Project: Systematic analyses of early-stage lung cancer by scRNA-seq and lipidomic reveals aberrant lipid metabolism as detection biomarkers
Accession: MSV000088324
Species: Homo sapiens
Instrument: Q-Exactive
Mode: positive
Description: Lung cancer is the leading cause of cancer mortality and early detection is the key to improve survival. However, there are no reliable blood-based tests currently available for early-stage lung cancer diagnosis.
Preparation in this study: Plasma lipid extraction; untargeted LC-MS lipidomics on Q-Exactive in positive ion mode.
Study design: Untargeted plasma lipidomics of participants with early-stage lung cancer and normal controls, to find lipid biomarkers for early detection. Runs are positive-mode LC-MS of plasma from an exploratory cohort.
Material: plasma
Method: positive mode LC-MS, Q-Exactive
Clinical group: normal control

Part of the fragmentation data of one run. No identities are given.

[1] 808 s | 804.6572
184.0739	100
86.0973	20
746.6066	12
198.0897	10
125.0004	9
185.0770	5
60.0817	4
747.6086	4
139.0157	3
146.9823	3
199.0933	3
104.1077	2

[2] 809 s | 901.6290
184.0739	100
86.0972	29
833.6555	26
650.5872	16
125.0003	10
146.9821	8
834.6546	8
185.0773	6
651.5906	5
774.5763	4
104.1077	3
71.0738	3

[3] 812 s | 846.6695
184.0739	100
788.6186	16
86.0973	16
125.0004	8
789.6221	5
185.0774	3
60.0818	3

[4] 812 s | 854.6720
184.0740	100
86.0973	17
796.6216	13
125.0003	8
797.6282	4
185.0779	3
60.0818	3
104.1077	2

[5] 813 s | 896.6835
184.0739	100
86.0972	17
838.6336	15
125.0003	9
839.6353	6
185.0772	3

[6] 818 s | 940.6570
184.0740	100
86.0973	19
125.0004	11
544.3412	7
940.6597	7
185.0781	4
104.1074	3
146.9819	2

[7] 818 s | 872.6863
184.0739	100
86.0972	15
814.6336	14
125.0004	8
815.6367	5
185.0776	4

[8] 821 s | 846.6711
184.0739	100
86.0973	15
788.6182	13
125.0003	7
789.6228	5
185.0774	4
60.0818	3
361.2746	3
59.0614	2

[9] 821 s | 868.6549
184.0739	100
86.0973	17
810.6024	12
125.0003	8
811.6007	4
185.0775	4

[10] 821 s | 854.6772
184.0739	100
86.0972	23
796.6232	11
125.0004	8
854.6827	5
88.1129	4
146.9818	4
185.0780	3
91.9319	3
797.6277	3
671.6111	3
670.6113	3
60.0815	3
71.0737	2

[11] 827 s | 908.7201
184.0740	100
850.6692	18
86.0973	17
125.0004	10
851.6715	7
185.0779	4
91.9329	3
88.1128	2

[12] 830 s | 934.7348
184.0740	100
86.0973	20
876.6868	16
125.0003	12
877.6883	7
917.5857	4
185.0774	3
104.1077	3

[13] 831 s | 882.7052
184.0740	100
86.0973	17
824.6564	13
125.0003	10
825.6605	4
185.0777	4
104.1076	2

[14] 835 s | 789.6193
184.0739	100
86.0973	18
185.0776	14
125.0003	10
60.0818	4
186.0784	2
789.6183	2

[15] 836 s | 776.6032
184.0739	100
86.0973	17
185.0775	17
125.0004	9
336.3269	7
186.0782	5
59.0613	5
95.0864	4
319.3008	3
60.0817	3
81.0708	3
109.1018	3
83.0863	3
69.0708	2
87.1006	2

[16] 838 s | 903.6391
184.0739	100
835.6683	32
86.0972	25
652.6021	21
836.6718	12
125.0004	10
146.9822	10
653.6034	8
185.0777	7
776.5948	7
71.0737	2
87.1004	2
777.6008	2
104.1077	2

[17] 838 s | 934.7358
184.0739	100
86.0973	19
876.6862	18
125.0004	11
877.6897	8
917.5865	4
185.0774	3
104.1077	3

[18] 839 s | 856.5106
184.0739	100
86.0972	19
125.0003	11
185.0774	8
277.2163	5
367.3378	4
95.0863	4
81.0709	4
60.0818	4
93.0705	3
121.1018	3
67.0548	2
186.0789	2
159.1170	2
109.1017	2
399.2066	2
381.1965	2
105.0705	2
71.0737	2

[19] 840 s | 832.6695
184.0740	100
86.0973	23
832.6805	18
125.0003	9
146.9821	8
185.0776	8
774.6439	5
59.0614	4
60.0817	4
650.5961	3
104.1080	3

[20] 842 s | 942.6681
184.0740	100
86.0973	21
125.0004	13
942.6773	8
544.3396	7
367.3348	4
910.6413	3
185.0773	3
88.1128	2
95.0862	2
81.0707	2
71.0738	2

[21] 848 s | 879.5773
184.0739	100
86.0972	18
125.0003	11
185.0776	8
810.6553	3
146.9821	2

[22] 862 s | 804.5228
184.0740	100
185.0776	24
86.0973	19
125.0004	12
186.0785	10
385.3477	6
367.3365	5
60.0818	4
87.1005	3
403.3145	3
159.1169	2
95.0863	2
367.1816	2

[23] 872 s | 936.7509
184.0739	100
86.0972	21
878.7018	20
125.0003	12
879.7036	8
102.1283	3
185.0779	3
104.1080	3
88.1130	2
919.5837	2
71.0737	2

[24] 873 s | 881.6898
184.0739	100
86.0973	16
125.0004	10
185.0775	7

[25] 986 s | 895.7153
88.1129	100
895.7177	86
89.1160	19
91.9320	5

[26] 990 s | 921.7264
88.1129	100
89.1161	21
921.7257	11
853.7268	4
551.5074	2
91.9304	2
95.0865	2
102.1287	2

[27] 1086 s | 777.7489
116.1439	100
777.7509	23
91.9320	17
74.0971	4
669.3234	4
703.5485	3
627.6864	3
401.7267	3
59.0612	3
90.9772	3
223.2111	3
433.0373	3
137.0371	2
174.1415	2
80.9490	2
